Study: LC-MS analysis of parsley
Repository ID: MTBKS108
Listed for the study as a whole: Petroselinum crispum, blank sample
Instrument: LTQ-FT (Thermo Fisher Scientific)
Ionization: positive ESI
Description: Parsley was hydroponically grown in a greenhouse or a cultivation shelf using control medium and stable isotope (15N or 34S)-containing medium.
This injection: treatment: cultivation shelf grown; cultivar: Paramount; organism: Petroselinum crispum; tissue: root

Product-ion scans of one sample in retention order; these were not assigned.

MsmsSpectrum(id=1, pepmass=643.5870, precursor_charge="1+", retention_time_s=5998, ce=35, peaks={626.6483: 17, 625.5287: 89, 624.6434: 57, 614.7889: 11, 611.3692: 16, 607.3777: 10, 599.5654: 11, 597.7877: 22, 596.8071: 61, 583.4057: 12, 581.4980: 9, 555.4297: 10, 515.4268: 8, 513.3781: 10, 497.4373: 47, 471.5276: 100, 453.2088: 9, 282.2877: 33})

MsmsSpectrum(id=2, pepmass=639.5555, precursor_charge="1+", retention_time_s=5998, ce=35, peaks={623.4751: 7, 622.5707: 43, 621.5843: 86, 612.6205: 9, 611.6004: 19, 594.6899: 64, 581.6154: 12, 408.0605: 9, 407.0301: 52, 406.2849: 27, 390.3985: 14, 389.2882: 100, 387.1945: 11, 372.4044: 6, 371.3616: 7, 369.3004: 8, 282.3528: 49, 249.2289: 6})

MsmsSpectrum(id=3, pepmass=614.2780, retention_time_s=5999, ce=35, peaks={597.5439: 52, 596.5148: 76, 595.4940: 100, 583.3967: 9, 569.5372: 10, 567.7166: 27, 555.4293: 13, 553.3019: 12, 525.5596: 7, 509.5904: 16, 487.4265: 8, 481.2885: 10, 479.2635: 8, 457.4760: 9, 438.3922: 8, 436.8893: 8, 415.2916: 16, 411.3165: 8})

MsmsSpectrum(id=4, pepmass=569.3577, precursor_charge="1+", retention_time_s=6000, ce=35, peaks={553.3610: 5, 552.4739: 5, 551.4951: 8, 538.4442: 35, 537.4215: 100, 520.4227: 4, 519.3934: 5, 405.3828: 7, 401.4002: 4, 391.3569: 4, 390.3993: 7, 380.3930: 3, 379.3575: 10, 377.3445: 5, 369.2377: 10, 352.2859: 3, 263.2099: 5, 239.1679: 4})

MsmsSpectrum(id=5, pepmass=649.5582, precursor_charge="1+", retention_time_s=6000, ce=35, peaks={632.6706: 55, 631.5641: 30, 614.5826: 6, 613.5236: 4, 594.4243: 11, 593.5560: 22, 592.9228: 25, 591.5167: 7, 589.5239: 11, 576.6732: 33, 575.6313: 100, 370.4007: 7, 369.2779: 42, 351.3764: 16, 323.3309: 14, 311.2470: 8, 263.3082: 9, 245.2419: 6})

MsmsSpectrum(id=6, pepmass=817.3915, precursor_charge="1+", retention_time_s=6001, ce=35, peaks={800.6830: 13, 799.6229: 31, 798.9604: 19, 790.1862: 4, 789.4644: 100, 781.4207: 3, 773.6607: 2, 772.6159: 3, 771.5897: 18, 755.5840: 3, 754.7386: 2, 729.4822: 3, 706.5115: 7, 688.5213: 5, 670.4981: 4, 641.6509: 6, 527.3396: 4, 327.3838: 4})

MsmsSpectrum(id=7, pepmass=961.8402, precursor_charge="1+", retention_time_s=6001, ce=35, peaks={945.6750: 3, 944.8661: 2, 889.9618: 5, 888.9890: 21, 667.0202: 4, 665.8256: 4, 647.3856: 3, 645.1977: 14, 644.0556: 50, 642.8986: 27, 627.5549: 16, 626.5291: 100, 625.5798: 48, 429.2695: 3, 391.2859: 4, 374.2726: 4, 373.2164: 6})

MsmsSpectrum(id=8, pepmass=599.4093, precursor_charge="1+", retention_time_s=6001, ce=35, peaks={582.4767: 21, 581.4529: 100, 580.5748: 65, 567.2543: 22, 563.5392: 14, 555.4556: 11, 553.5140: 33, 549.1547: 9, 541.4212: 12, 540.5386: 14, 535.3011: 11, 531.3685: 10, 513.4323: 11, 499.5926: 12, 470.9141: 11, 447.3524: 12, 416.4716: 8, 393.3457: 8})

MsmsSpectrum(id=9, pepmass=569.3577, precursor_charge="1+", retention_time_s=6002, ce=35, peaks={553.4273: 7, 552.5874: 6, 551.5703: 8, 538.4318: 40, 537.4669: 100, 520.4452: 5, 519.4821: 3, 423.3464: 3, 405.4189: 8, 401.3943: 5, 391.3626: 5, 390.3493: 3, 380.3489: 3, 379.3067: 10, 377.1738: 7, 369.1912: 12, 263.0724: 4, 239.1714: 4})

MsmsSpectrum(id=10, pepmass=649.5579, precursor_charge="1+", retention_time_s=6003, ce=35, peaks={632.6867: 75, 631.5407: 31, 604.5898: 6, 594.3251: 11, 593.3625: 47, 591.5439: 7, 589.5977: 7, 576.7515: 30, 575.6815: 100, 509.4573: 6, 370.3712: 8, 369.3430: 49, 368.6994: 8, 341.3866: 6, 323.2146: 9, 311.2206: 9, 263.1858: 6, 245.3113: 6})

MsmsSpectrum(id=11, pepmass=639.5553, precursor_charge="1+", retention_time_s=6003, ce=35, peaks={623.6191: 21, 622.6845: 37, 613.5632: 5, 612.6550: 9, 605.5867: 4, 595.5906: 9, 594.7181: 100, 591.4515: 5, 511.2292: 5, 408.1068: 8, 407.1896: 10, 390.3463: 17, 389.2980: 12, 283.3282: 9, 282.2977: 93, 265.2128: 5, 249.1683: 4, 247.2802: 6})

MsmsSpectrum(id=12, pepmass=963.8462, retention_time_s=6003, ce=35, peaks={945.4236: 7, 889.9046: 6, 889.0292: 18, 666.9974: 4, 666.0475: 6, 645.1647: 9, 644.3188: 34, 643.4383: 49, 642.2119: 3, 627.6923: 13, 626.5443: 100, 625.5826: 46, 430.3239: 4, 429.4115: 3, 392.0236: 2, 390.9438: 2, 374.3364: 4, 373.3242: 6})

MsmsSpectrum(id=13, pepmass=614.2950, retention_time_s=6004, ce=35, peaks={597.4840: 26, 596.3860: 54, 595.4355: 100, 578.5029: 7, 577.6268: 7, 570.6055: 9, 569.6438: 12, 568.6618: 11, 567.4763: 38, 556.4211: 8, 555.4794: 12, 553.5719: 10, 552.2246: 7, 551.5504: 11, 535.7120: 8, 510.9853: 8, 509.8920: 10, 485.4243: 11})

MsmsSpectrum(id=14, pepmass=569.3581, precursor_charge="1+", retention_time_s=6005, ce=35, peaks={553.5095: 7, 552.5807: 7, 551.5117: 8, 538.4547: 34, 537.4507: 100, 520.5160: 4, 519.4772: 6, 423.2682: 3, 405.3862: 7, 401.3605: 5, 391.2314: 6, 390.2617: 5, 379.3420: 10, 377.2532: 6, 369.2136: 10, 352.1875: 3, 263.2673: 5, 239.2075: 4})

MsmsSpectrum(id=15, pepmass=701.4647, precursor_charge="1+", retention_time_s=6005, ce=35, peaks={684.6013: 100, 683.6463: 76, 682.6835: 20, 667.4702: 5, 666.6701: 10, 665.6413: 4, 656.4952: 8, 655.4990: 6, 642.6617: 9, 618.5196: 5, 616.5364: 8, 604.6743: 7, 587.5134: 7, 571.5866: 5, 570.5818: 6, 552.1507: 8, 424.1227: 7, 343.4218: 6})

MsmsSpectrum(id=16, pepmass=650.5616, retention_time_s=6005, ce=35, peaks={633.7269: 11, 632.7006: 89, 631.5817: 46, 613.6642: 6, 593.8414: 12, 593.0290: 30, 591.6823: 12, 589.5693: 11, 576.6654: 26, 575.6155: 100, 531.2820: 5, 370.4225: 7, 369.2746: 42, 367.2028: 7, 351.3777: 17, 341.2977: 7, 323.2164: 11, 311.2290: 6})

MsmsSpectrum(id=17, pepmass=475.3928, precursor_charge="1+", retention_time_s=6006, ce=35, peaks={457.4475: 100, 447.5369: 23, 429.5246: 14, 417.4522: 17, 415.3870: 16, 405.4784: 31, 387.2359: 18, 377.4431: 23, 363.4036: 20, 359.3746: 15, 345.4212: 16, 337.3360: 31, 336.3212: 22, 335.3963: 39, 317.3198: 16, 209.0765: 13, 197.0671: 15, 181.1120: 16})

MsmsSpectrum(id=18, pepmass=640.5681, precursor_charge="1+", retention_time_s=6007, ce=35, peaks={623.6486: 49, 622.5836: 87, 613.6907: 9, 612.5574: 21, 609.0056: 7, 605.5022: 7, 595.6488: 9, 594.7236: 78, 583.5674: 7, 581.5472: 8, 407.8517: 23, 406.9723: 18, 390.3468: 36, 389.3367: 16, 371.3435: 14, 283.3394: 10, 282.3072: 100, 247.1655: 9})

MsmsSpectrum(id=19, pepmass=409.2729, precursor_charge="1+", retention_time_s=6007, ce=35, peaks={392.3278: 9, 391.3526: 100, 381.2817: 37, 377.2917: 9, 373.4217: 7, 365.3653: 16, 363.2935: 71, 351.2977: 8, 349.2682: 8, 335.1929: 40, 317.2520: 12, 267.1748: 7, 243.1081: 8, 240.1035: 7, 229.0833: 26, 225.0374: 7, 198.1509: 6, 159.0540: 7})

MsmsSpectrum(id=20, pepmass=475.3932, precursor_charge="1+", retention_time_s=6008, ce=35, peaks={457.4606: 100, 456.5087: 20, 447.4604: 17, 419.4876: 16, 417.4974: 15, 405.4099: 22, 363.3469: 30, 345.3271: 14, 337.3768: 25, 336.3355: 28, 335.3815: 26, 331.3071: 13, 321.3853: 14, 317.2351: 14, 279.2726: 13, 207.1140: 15, 195.1134: 12, 181.0791: 12})

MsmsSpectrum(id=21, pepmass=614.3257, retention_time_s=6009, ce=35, peaks={597.8497: 11, 596.4894: 58, 595.4688: 100, 585.6827: 12, 581.4375: 11, 568.6348: 31, 567.5698: 33, 555.2762: 26, 553.7456: 11, 541.5833: 11, 539.5458: 15, 525.5958: 19, 429.4971: 12, 423.6534: 12, 403.6515: 9, 327.3207: 9, 282.9348: 10, 263.2312: 10})

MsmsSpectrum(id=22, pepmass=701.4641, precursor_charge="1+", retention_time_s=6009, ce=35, peaks={684.6149: 100, 683.4529: 98, 666.6765: 11, 665.6065: 7, 656.5575: 8, 655.3965: 5, 642.6469: 5, 618.5607: 7, 617.5421: 5, 616.6259: 6, 614.1919: 5, 604.6794: 11, 601.5059: 9, 589.4053: 6, 587.6872: 6, 570.8051: 7, 466.5389: 6, 343.4162: 15})

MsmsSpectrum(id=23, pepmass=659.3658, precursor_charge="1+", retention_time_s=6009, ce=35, peaks={642.5539: 27, 641.6462: 66, 640.7335: 100, 631.2972: 21, 630.5820: 27, 613.8840: 19, 601.4432: 16, 599.8143: 16, 599.1277: 15, 575.5306: 17, 530.3461: 26, 519.7837: 12, 507.3303: 39, 449.1743: 36, 419.1348: 18, 402.2229: 12, 388.3945: 28, 365.3727: 22})

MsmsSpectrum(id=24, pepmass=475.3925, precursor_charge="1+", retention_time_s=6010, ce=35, peaks={457.4831: 100, 447.5494: 17, 419.5064: 12, 417.4657: 14, 405.4978: 21, 391.4435: 21, 377.3990: 20, 363.3944: 18, 349.3890: 29, 337.3289: 21, 336.3005: 24, 335.2763: 28, 317.2286: 13, 293.3140: 15, 221.1736: 12, 195.1581: 11, 181.0466: 12, 179.0864: 12})

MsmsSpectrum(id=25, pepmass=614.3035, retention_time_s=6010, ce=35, peaks={597.6265: 16, 596.6155: 51, 595.4861: 100, 582.7267: 9, 581.4490: 13, 572.1210: 11, 569.3314: 13, 568.4662: 11, 567.5107: 23, 555.4109: 19, 553.8856: 15, 539.3803: 10, 459.3290: 9, 401.0866: 9, 383.2255: 12, 367.1613: 10, 307.3702: 13, 266.7225: 12})

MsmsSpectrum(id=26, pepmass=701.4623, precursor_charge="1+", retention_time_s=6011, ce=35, peaks={684.6159: 63, 683.5754: 100, 682.5948: 22, 666.5164: 7, 665.5527: 6, 657.0159: 6, 639.6102: 4, 628.5784: 7, 618.6276: 12, 617.5167: 5, 616.6077: 9, 604.7633: 9, 599.4780: 4, 587.3773: 10, 572.6531: 4, 561.4973: 5, 544.5068: 5, 464.4032: 6})

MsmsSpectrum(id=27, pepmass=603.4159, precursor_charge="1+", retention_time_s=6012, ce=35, peaks={586.6359: 15, 585.5604: 100, 584.7559: 31, 568.5674: 7, 567.4940: 10, 559.5879: 6, 557.3736: 10, 545.3803: 6, 543.6179: 5, 542.5934: 5, 508.4971: 6, 474.4325: 6, 449.3562: 12, 382.3027: 9, 381.4327: 6, 312.2718: 6, 286.3344: 5, 262.2841: 5})

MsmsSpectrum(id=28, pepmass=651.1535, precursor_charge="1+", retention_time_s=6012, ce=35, peaks={633.6596: 48, 632.6200: 62, 618.6346: 4, 615.6819: 4, 614.4725: 5, 607.5767: 4, 606.4229: 4, 605.4252: 4, 604.5530: 4, 592.6089: 4, 591.5492: 7, 576.4391: 6, 565.2785: 8, 519.2904: 56, 511.3708: 3, 433.2034: 9, 351.7845: 3, 271.0984: 100})

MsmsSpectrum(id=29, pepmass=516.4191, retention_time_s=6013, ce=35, peaks={498.4993: 100, 488.5594: 38, 473.5323: 24, 460.5417: 66, 459.5505: 23, 458.5438: 21, 456.8206: 21, 418.4183: 19, 416.3284: 24, 386.4505: 23, 375.7908: 24, 372.2579: 22, 360.0306: 18, 333.3448: 28, 284.0903: 17, 232.1277: 17, 181.0304: 19, 167.1317: 19})

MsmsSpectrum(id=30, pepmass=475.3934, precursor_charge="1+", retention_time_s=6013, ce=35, peaks={458.4223: 91, 457.4572: 100, 447.5032: 23, 418.4943: 17, 405.2585: 35, 391.3842: 18, 377.3849: 38, 363.3677: 29, 349.2197: 51, 347.4202: 15, 337.3737: 37, 336.3580: 32, 335.3976: 48, 331.3098: 17, 317.2606: 18, 311.2747: 16, 305.2235: 17, 223.1445: 19})
